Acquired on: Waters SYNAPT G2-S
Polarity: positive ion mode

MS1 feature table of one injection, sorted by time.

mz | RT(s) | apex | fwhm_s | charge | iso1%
789.623 | 716 | 3.4e2 | 12 | - | -
724.604 | 716 | 3.3e2 | 13 | - | -
614.449 | 716 | 3.2e2 | 8 | - | -
818.634 | 717 | 8.6e2 | 13 | - | -
734.533 | 717 | 7.0e2 | 18 | - | -
481.472 | 717 | 6.7e2 | 8 | - | -
671.565 | 717 | 3.3e2 | 8 | - | -
814.588 | 718 | 8.2e2 | 11 | - | -
815.593 | 718 | 7.6e2 | 6 | - | -
556.441 | 718 | 5.6e2 | 6 | - | -
549.421 | 718 | 5.5e2 | 6 | - | -
817.635 | 718 | 4.2e2 | 23 | - | -
809.581 | 718 | 3.8e2 | 20 | - | -
671.454 | 718 | 3.4e2 | 21 | - | -
746.560 | 718 | 3.2e2 | 21 | - | -
148.087 | 718 | 3.1e2 | 25 | - | -
957.752 | 719 | 1.0e3 | 46 | - | -
675.516 | 719 | 9.7e2 | 10 | 1 | 40
718.560 | 719 | 4.7e2 | 7 | - | -
645.468 | 719 | 4.1e2 | 8 | - | -
548.427 | 719 | 3.9e2 | 9 | - | -
866.685 | 719 | 3.5e2 | 9 | - | -
647.485 | 719 | 3.4e2 | 10 | - | -
700.515 | 719 | 3.2e2 | 22 | - | -
663.459 | 720 | 1.3e3 | 7 | - | -
819.636 | 720 | 7.1e2 | 10 | - | -
682.513 | 720 | 6.9e2 | 16 | - | -
670.559 | 720 | 6.1e2 | 19 | - | -
792.620 | 720 | 5.4e2 | 17 | - | -
615.581 | 720 | 4.5e2 | 16 | - | -
761.576 | 720 | 3.5e2 | 22 | - | -
691.491 | 721 | 1.7e3 | 19 | 1 | 32
690.529 | 721 | 5.3e2 | 5 | - | -
701.412 | 721 | 4.8e2 | 20 | - | -
506.187 | 721 | 4.6e2 | 25 | - | -
789.593 | 721 | 4.2e2 | 21 | - | -
368.425 | 721 | 3.9e2 | 80 | - | -
907.682 | 721 | 3.8e2 | 12 | - | -
839.565 | 721 | 3.8e2 | 6 | - | -
937.832 | 721 | 3.3e2 | 8 | - | -
577.429 | 721 | 3.3e2 | 14 | - | -
774.608 | 722 | 7.4e2 | 7 | - | -
677.510 | 722 | 6.2e2 | 11 | - | -
706.503 | 722 | 6.2e2 | 12 | - | -
810.583 | 722 | 5.9e2 | 13 | - | -
594.368 | 722 | 5.7e2 | 15 | - | -
642.529 | 722 | 5.2e2 | 5 | - | -
733.564 | 722 | 4.7e2 | 16 | - | -
561.361 | 722 | 4.7e2 | 35 | - | -
705.540 | 722 | 4.0e2 | 20 | - | -
820.620 | 722 | 3.7e2 | 15 | - | -
729.603 | 722 | 3.2e2 | 10 | - | -
462.290 | 723 | 8.5e2 | 43 | - | -
776.536 | 723 | 7.4e2 | 44 | - | -
689.529 | 723 | 5.2e2 | 16 | - | -
800.625 | 723 | 4.4e2 | 11 | - | -
814.566 | 723 | 4.3e2 | 5 | - | -
626.570 | 723 | 4.3e2 | 9 | - | -
957.738 | 723 | 3.3e2 | 11 | - | -
692.490 | 724 | 7.7e2 | 10 | - | -
764.552 | 724 | 7.5e2 | 10 | - | -
664.461 | 724 | 7.0e2 | 15 | - | -
335.167 | 724 | 6.9e2 | 59 | - | -
720.527 | 724 | 6.1e2 | 28 | - | -
670.568 | 724 | 4.6e2 | 18 | - | -
482.406 | 724 | 4.0e2 | 37 | - | -
428.374 | 724 | 3.4e2 | 13 | - | -
505.183 | 725 | 1.1e3 | 163 | - | -
621.361 | 725 | 6.7e2 | 18 | - | -
733.525 | 725 | 6.4e2 | 8 | - | -
959.758 | 725 | 4.5e2 | 43 | - | -
446.266 | 725 | 4.0e2 | 43 | - | -
659.416 | 725 | 3.2e2 | 22 | - | -
790.576 | 726 | 7.8e2 | 40 | - | -
489.291 | 726 | 7.3e2 | 8 | 1 | 40
775.612 | 726 | 4.0e2 | 21 | - | -
914.746 | 726 | 3.4e2 | 35 | - | -
751.572 | 728 | 1.5e3 | 15 | 2 | 80
533.311 | 728 | 7.9e2 | 15 | - | -
593.418 | 728 | 7.0e2 | 74 | - | -
748.593 | 728 | 5.0e2 | 23 | - | -
335.126 | 728 | 4.9e2 | 9 | - | -
776.619 | 728 | 4.8e2 | 15 | - | -
785.572 | 728 | 4.6e2 | 27 | - | -
677.475 | 728 | 4.4e2 | 45 | - | -
703.537 | 728 | 4.2e2 | 12 | 1 | 50
488.394 | 728 | 4.1e2 | 43 | - | -
731.519 | 728 | 3.7e2 | 12 | - | -
812.582 | 728 | 3.5e2 | 14 | - | -
753.076 | 728 | 3.4e2 | 12 | - | -
783.588 | 728 | 3.4e2 | 15 | - | -
717.514 | 729 | 5.6e2 | 11 | - | -
789.601 | 729 | 5.1e2 | 26 | - | -
728.603 | 729 | 4.8e2 | 21 | - | -
902.724 | 729 | 4.6e2 | 15 | 1 | 56
761.606 | 729 | 4.2e2 | 7 | - | -
765.566 | 729 | 3.8e2 | 11 | - | -
696.583 | 729 | 3.5e2 | 12 | - | -
638.484 | 730 | 6.8e2 | 45 | - | -
633.513 | 730 | 4.9e2 | 4 | - | -
150.112 | 730 | 4.2e2 | 40 | - | -
712.609 | 730 | 3.7e2 | 26 | - | -
709.416 | 730 | 3.5e2 | 42 | - | -
401.238 | 731 | 1.1e3 | 48 | - | -
551.370 | 731 | 5.7e2 | 5 | - | -
814.599 | 731 | 4.7e2 | 10 | - | -
944.740 | 731 | 3.9e2 | 35 | - | -
635.491 | 731 | 3.7e2 | 23 | - | -
594.457 | 731 | 3.7e2 | 47 | - | -
842.704 | 731 | 3.6e2 | 13 | - | -
605.387 | 731 | 3.3e2 | 28 | - | -
795.612 | 732 | 4.6e2 | 9 | - | -
651.483 | 732 | 3.7e2 | 22 | - | -
717.563 | 732 | 3.6e2 | 33 | - | -
1096.838 | 732 | 3.4e2 | 14 | 1 | 74
930.722 | 733 | 8.6e2 | 47 | - | -
792.600 | 733 | 4.4e2 | 16 | - | -
305.303 | 733 | 3.7e2 | 28 | - | -
739.577 | 734 | 5.1e2 | 37 | - | -
236.168 | 734 | 4.9e2 | 32 | - | -
782.568 | 734 | 4.9e2 | 31 | - | -
661.503 | 734 | 4.6e2 | 10 | - | -
914.673 | 734 | 4.3e2 | 26 | - | -
773.608 | 734 | 3.9e2 | 18 | - | -
658.509 | 734 | 3.9e2 | 20 | - | -
820.630 | 734 | 3.7e2 | 11 | - | -
250.178 | 734 | 3.4e2 | 19 | - | -
667.456 | 735 | 8.3e2 | 14 | 1 | 42
269.099 | 735 | 7.2e2 | 65 | - | -
732.500 | 735 | 6.8e2 | 17 | - | -
621.447 | 735 | 5.0e2 | 21 | - | -
170.096 | 735 | 3.9e2 | 25 | - | -
952.726 | 735 | 3.7e2 | 12 | - | -
506.319 | 736 | 8.3e2 | 12 | - | -
522.385 | 736 | 6.7e2 | 27 | - | -
649.480 | 737 | 1.1e3 | 23 | 1 | 49
557.407 | 737 | 5.6e2 | 36 | - | -
863.638 | 737 | 4.2e2 | 39 | - | -
771.555 | 737 | 3.9e2 | 11 | - | -
773.565 | 737 | 3.6e2 | 9 | - | -
628.553 | 737 | 3.5e2 | 18 | - | -
600.466 | 737 | 3.2e2 | 7 | - | -
689.524 | 737 | 3.2e2 | 20 | - | -
539.381 | 738 | 1.4e3 | 7 | 1 | 27
523.412 | 738 | 7.1e2 | 6 | 1 | 50
621.366 | 738 | 6.8e2 | 8 | 1 | 36
814.584 | 738 | 5.7e2 | 26 | - | -
133.063 | 738 | 5.3e2 | 19 | - | -
621.454 | 738 | 4.8e2 | 14 | - | -
516.431 | 739 | 8.2e2 | 10 | - | -
698.590 | 739 | 5.0e2 | 31 | 1 | 56
239.150 | 739 | 3.8e2 | 22 | - | -
678.476 | 739 | 3.5e2 | 21 | - | -
858.702 | 739 | 3.5e2 | 24 | - | -
233.078 | 739 | 3.4e2 | 38 | - | -
815.609 | 739 | 3.4e2 | 28 | - | -
643.484 | 739 | 3.2e2 | 7 | - | -
218.156 | 739 | 3.2e2 | 39 | - | -
215.126 | 740 | 5.6e2 | 58 | - | -
811.587 | 740 | 5.0e2 | 20 | - | -
813.592 | 740 | 4.3e2 | 16 | - | -
393.298 | 740 | 4.0e2 | 64 | - | -
818.602 | 740 | 3.6e2 | 19 | - | -
800.623 | 740 | 3.6e2 | 21 | - | -
195.123 | 740 | 3.5e2 | 33 | - | -
721.505 | 740 | 3.3e2 | 8 | - | -
533.307 | 741 | 7.3e2 | 9 | - | -
633.503 | 741 | 6.0e2 | 11 | 1 | 44
628.549 | 741 | 6.0e2 | 16 | - | -
526.432 | 741 | 5.2e2 | 64 | - | -
761.606 | 741 | 4.7e2 | 7 | - | -
187.126 | 741 | 3.5e2 | 23 | - | -
714.590 | 741 | 3.3e2 | 19 | - | -
863.647 | 742 | 4.5e2 | 10 | - | -
577.447 | 742 | 4.1e2 | 15 | - | -
785.564 | 742 | 3.1e2 | 8 | - | -
536.166 | 744 | 6.1e3 | 5 | - | -
537.166 | 744 | 3.8e3 | 5 | - | -
538.165 | 744 | 2.4e3 | 5 | 1 | 33
703.547 | 744 | 7.0e2 | 11 | 1 | 57
539.357 | 744 | 6.8e2 | 11 | - | -
281.051 | 744 | 6.8e2 | 5 | - | -
913.746 | 744 | 6.5e2 | 44 | 1 | 54
738.567 | 744 | 6.0e2 | 6 | - | -
614.483 | 744 | 5.9e2 | 36 | - | -
691.486 | 744 | 5.8e2 | 32 | - | -
675.512 | 744 | 5.1e2 | 24 | - | -
550.416 | 744 | 5.0e2 | 15 | - | -
705.517 | 744 | 4.7e2 | 16 | - | -
748.560 | 744 | 4.7e2 | 18 | - | -
673.496 | 744 | 4.1e2 | 13 | - | -
383.315 | 744 | 4.1e2 | 12 | - | -
776.629 | 744 | 3.7e2 | 12 | - | -
151.097 | 744 | 3.5e2 | 21 | - | -
942.778 | 744 | 3.4e2 | 36 | - | -
735.543 | 744 | 3.2e2 | 9 | - | -
689.476 | 745 | 9.5e2 | 13 | 1 | 48
199.181 | 745 | 5.8e2 | 64 | - | -
133.086 | 745 | 5.8e2 | 74 | - | -
583.405 | 745 | 5.7e2 | 23 | - | -
908.793 | 745 | 5.5e2 | 14 | - | -
723.627 | 745 | 3.8e2 | 10 | - | -
736.537 | 745 | 3.5e2 | 14 | 1 | 57
703.498 | 745 | 3.3e2 | 13 | - | -
744.529 | 745 | 3.2e2 | 12 | - | -
505.186 | 746 | 1.0e3 | 8 | - | -
606.466 | 746 | 4.1e2 | 6 | - | -
273.167 | 746 | 3.8e2 | 16 | - | -
494.566 | 747 | 2.6e3 | 7 | 1 | 34
747.548 | 747 | 5.1e2 | 17 | - | -
771.567 | 747 | 3.8e2 | 38 | - | -
667.564 | 747 | 3.5e2 | 10 | - | -
695.550 | 747 | 3.3e2 | 10 | - | -
194.118 | 747 | 3.2e2 | 35 | - | -
312.363 | 747 | 3.2e2 | 16 | - | -
731.577 | 748 | 4.7e2 | 35 | - | -
659.516 | 748 | 4.0e2 | 7 | - | -
600.471 | 748 | 3.9e2 | 9 | - | -
682.636 | 748 | 3.7e2 | 5 | - | -
311.295 | 748 | 3.6e2 | 20 | - | -
476.409 | 749 | 7.6e2 | 8 | - | -
720.523 | 749 | 6.0e2 | 39 | 1 | 74
217.105 | 749 | 5.3e2 | 16 | - | -
492.383 | 749 | 4.9e2 | 9 | - | -
313.186 | 749 | 4.6e2 | 37 | - | -
696.574 | 749 | 4.5e2 | 20 | - | -
337.105 | 749 | 4.4e2 | 129 | - | -
952.719 | 749 | 3.5e2 | 10 | - | -
777.550 | 749 | 3.4e2 | 12 | - | -
533.313 | 750 | 7.6e2 | 22 | - | -
517.335 | 750 | 6.1e2 | 86 | - | -
701.533 | 750 | 5.6e2 | 20 | - | -
672.541 | 750 | 5.0e2 | 10 | - | -
727.538 | 750 | 4.8e2 | 63 | - | -
177.113 | 750 | 4.4e2 | 40 | - | -
539.367 | 750 | 4.0e2 | 7 | - | -
751.570 | 750 | 3.4e2 | 17 | - | -
776.585 | 750 | 3.3e2 | 13 | - | -
689.487 | 751 | 1.0e3 | 50 | - | -
171.149 | 751 | 9.3e2 | 16 | - | -
715.551 | 751 | 3.9e2 | 10 | - | -
189.113 | 751 | 3.8e2 | 46 | - | -
121.040 | 751 | 3.4e2 | 30 | - | -
305.305 | 751 | 3.4e2 | 6 | - | -
826.617 | 752 | 8.6e2 | 6 | - | -
790.597 | 752 | 6.3e2 | 5 | - | -
702.537 | 752 | 6.2e2 | 18 | - | -
773.569 | 752 | 3.4e2 | 24 | - | -
664.515 | 752 | 3.4e2 | 6 | - | -
228.203 | 752 | 3.3e2 | 20 | - | -
719.522 | 753 | 1.0e3 | 38 | - | -
163.097 | 753 | 3.7e2 | 10 | - | -
871.655 | 753 | 3.7e2 | 7 | - | -
744.543 | 753 | 3.6e2 | 14 | - | -
747.555 | 754 | 8.5e2 | 21 | - | -
929.731 | 754 | 6.4e2 | 9 | - | -
334.338 | 754 | 4.2e2 | 62 | - | -
726.623 | 754 | 4.0e2 | 30 | - | -
667.451 | 754 | 4.0e2 | 11 | - | -
172.095 | 754 | 3.7e2 | 23 | - | -
770.553 | 754 | 3.6e2 | 9 | - | -
717.505 | 755 | 1.2e3 | 22 | 1 | 43
731.525 | 755 | 5.4e2 | 14 | - | -
707.516 | 755 | 4.4e2 | 10 | - | -
240.234 | 755 | 4.4e2 | 12 | - | -
669.620 | 755 | 4.4e2 | 9 | - | -
661.538 | 755 | 4.4e2 | 41 | - | -
722.554 | 755 | 4.3e2 | 8 | - | -
351.100 | 755 | 3.7e2 | 46 | - | -
705.537 | 755 | 3.5e2 | 13 | - | -
696.581 | 755 | 3.2e2 | 18 | - | -
381.109 | 755 | 3.2e2 | 22 | - | -
395.168 | 756 | 1.0e3 | 13 | - | -
489.288 | 756 | 9.5e2 | 48 | - | -
522.597 | 756 | 8.0e2 | 49 | - | -
958.759 | 756 | 7.7e2 | 44 | - | -
745.540 | 756 | 5.4e2 | 34 | - | -
759.552 | 756 | 4.9e2 | 23 | - | -
512.415 | 756 | 4.9e2 | 38 | - | -
694.550 | 756 | 4.7e2 | 11 | - | -
535.469 | 756 | 4.4e2 | 16 | - | -
700.573 | 756 | 4.4e2 | 7 | - | -
914.678 | 756 | 4.1e2 | 46 | 1 | 67
773.600 | 756 | 3.7e2 | 5 | - | -
780.591 | 757 | 1.2e3 | 11 | 2 | 88
533.307 | 757 | 6.4e2 | 22 | - | -
909.793 | 757 | 4.6e2 | 44 | - | -
683.512 | 757 | 4.0e2 | 87 | - | -
710.590 | 757 | 4.0e2 | 17 | - | -
803.615 | 757 | 4.0e2 | 30 | - | -
749.532 | 757 | 3.8e2 | 23 | - | -
689.537 | 757 | 3.7e2 | 26 | - | -
732.576 | 757 | 3.6e2 | 12 | - | -
664.458 | 757 | 3.4e2 | 22 | - | -
703.531 | 757 | 3.4e2 | 14 | - | -
733.539 | 758 | 1.2e3 | 27 | - | -
770.561 | 758 | 6.5e2 | 21 | - | -
815.595 | 758 | 4.2e2 | 12 | - | -
430.244 | 758 | 3.9e2 | 33 | - | -
743.523 | 760 | 7.3e2 | 15 | 1 | 42
283.263 | 760 | 6.4e2 | 37 | - | -
337.105 | 760 | 6.4e2 | 31 | - | -
1084.806 | 760 | 5.8e2 | 13 | 1 | 73
820.564 | 760 | 4.9e2 | 62 | - | -
442.301 | 760 | 4.7e2 | 51 | - | -
762.609 | 760 | 4.5e2 | 27 | - | -
783.588 | 760 | 4.4e2 | 10 | - | -
335.126 | 760 | 4.3e2 | 23 | - | -
877.652 | 760 | 4.2e2 | 57 | 1 | 59
838.656 | 760 | 4.1e2 | 11 | - | -
698.593 | 760 | 4.0e2 | 22 | - | -
494.354 | 760 | 3.8e2 | 29 | - | -
831.639 | 760 | 3.8e2 | 24 | 1 | 74
739.569 | 760 | 3.6e2 | 16 | - | -
774.612 | 760 | 3.5e2 | 10 | - | -
746.539 | 760 | 3.3e2 | 32 | - | -
760.559 | 760 | 3.2e2 | 23 | - | -
748.554 | 761 | 6.3e2 | 15 | - | -
1052.821 | 761 | 6.0e2 | 16 | - | -
703.548 | 761 | 5.4e2 | 24 | - | -
787.588 | 761 | 5.1e2 | 18 | - | -
473.308 | 761 | 4.8e2 | 35 | - | -
790.590 | 761 | 4.6e2 | 10 | - | -
733.505 | 761 | 4.4e2 | 13 | - | -
701.523 | 761 | 4.2e2 | 17 | - | -
678.515 | 761 | 3.9e2 | 23 | - | -
701.574 | 761 | 3.3e2 | 15 | - | -
796.525 | 761 | 3.2e2 | 25 | - | -
671.449 | 761 | 3.2e2 | 10 | - | -
601.436 | 762 | 8.2e2 | 45 | - | -
594.369 | 762 | 6.2e2 | 59 | - | -
717.560 | 762 | 4.8e2 | 35 | - | -
670.563 | 762 | 3.8e2 | 23 | - | -
561.359 | 762 | 3.7e2 | 7 | - | -
305.304 | 762 | 3.4e2 | 12 | - | -
714.582 | 762 | 3.4e2 | 9 | - | -
694.542 | 762 | 3.3e2 | 7 | - | -
774.544 | 763 | 1.3e3 | 28 | 1 | 62
1014.764 | 763 | 4.4e2 | 13 | - | -
777.537 | 763 | 4.3e2 | 30 | - | -
713.614 | 763 | 3.7e2 | 7 | - | -
941.786 | 763 | 3.6e2 | 13 | - | -
325.212 | 763 | 3.6e2 | 28 | - | -
705.547 | 763 | 3.3e2 | 18 | - | -
689.481 | 764 | 7.7e2 | 7 | - | -
458.275 | 764 | 4.8e2 | 27 | - | -
747.564 | 764 | 4.6e2 | 10 | - | -
722.592 | 764 | 3.7e2 | 12 | - | -
734.574 | 764 | 3.6e2 | 7 | - | -
273.168 | 764 | 3.2e2 | 5 | - | -
695.548 | 764 | 3.2e2 | 12 | - | -
799.628 | 765 | 4.9e2 | 6 | - | -
684.578 | 765 | 4.7e2 | 60 | - | -
712.606 | 765 | 4.3e2 | 48 | - | -
635.492 | 765 | 4.3e2 | 41 | - | -
301.076 | 765 | 3.9e2 | 55 | - | -
775.608 | 765 | 3.6e2 | 13 | - | -
1084.816 | 765 | 3.6e2 | 8 | - | -
377.326 | 765 | 3.4e2 | 9 | - | -
709.414 | 765 | 3.3e2 | 12 | - | -
1040.783 | 766 | 1.2e3 | 11 | 1 | 59
957.753 | 766 | 1.0e3 | 40 | - | -
677.511 | 766 | 8.6e2 | 11 | - | -
776.622 | 766 | 5.8e2 | 15 | - | -
645.468 | 766 | 5.8e2 | 5 | - | -
694.558 | 766 | 5.7e2 | 10 | - | -
717.510 | 766 | 5.0e2 | 18 | - | -
761.608 | 766 | 4.8e2 | 29 | - | -
700.521 | 766 | 4.3e2 | 29 | - | -
746.554 | 766 | 4.1e2 | 10 | - | -
871.654 | 766 | 3.4e2 | 18 | - | -
705.504 | 767 | 9.5e2 | 16 | - | -
715.490 | 767 | 6.2e2 | 20 | 1 | 55
621.367 | 767 | 6.0e2 | 13 | - | -
365.136 | 767 | 6.0e2 | 46 | - | -
747.543 | 767 | 5.4e2 | 13 | - | -
552.636 | 767 | 4.9e2 | 62 | - | -
369.352 | 767 | 4.4e2 | 5 | - | -
621.450 | 767 | 4.4e2 | 15 | - | -
658.511 | 767 | 4.4e2 | 20 | - | -
703.494 | 767 | 4.1e2 | 29 | - | -
600.468 | 767 | 4.0e2 | 25 | - | -
747.594 | 767 | 3.4e2 | 12 | - | -
970.741 | 768 | 8.5e2 | 11 | 1 | 74
258.280 | 768 | 7.9e2 | 136 | - | -
738.571 | 768 | 7.2e2 | 19 | 1 | 54
662.498 | 768 | 4.8e2 | 20 | - | -
678.473 | 768 | 4.6e2 | 8 | - | -
484.254 | 768 | 4.4e2 | 39 | - | -
577.444 | 768 | 4.0e2 | 18 | - | -
789.601 | 768 | 3.8e2 | 18 | - | -
856.724 | 768 | 3.4e2 | 27 | - | -
845.667 | 768 | 3.2e2 | 16 | - | -
778.571 | 769 | 6.1e2 | 18 | - | -
1041.791 | 769 | 5.9e2 | 14 | - | -
936.823 | 769 | 5.9e2 | 41 | - | -
839.290 | 769 | 5.5e2 | 21 | - | -
759.567 | 769 | 4.8e2 | 28 | - | -
745.533 | 769 | 3.9e2 | 20 | - | -
575.101 | 769 | 3.8e2 | 22 | - | -
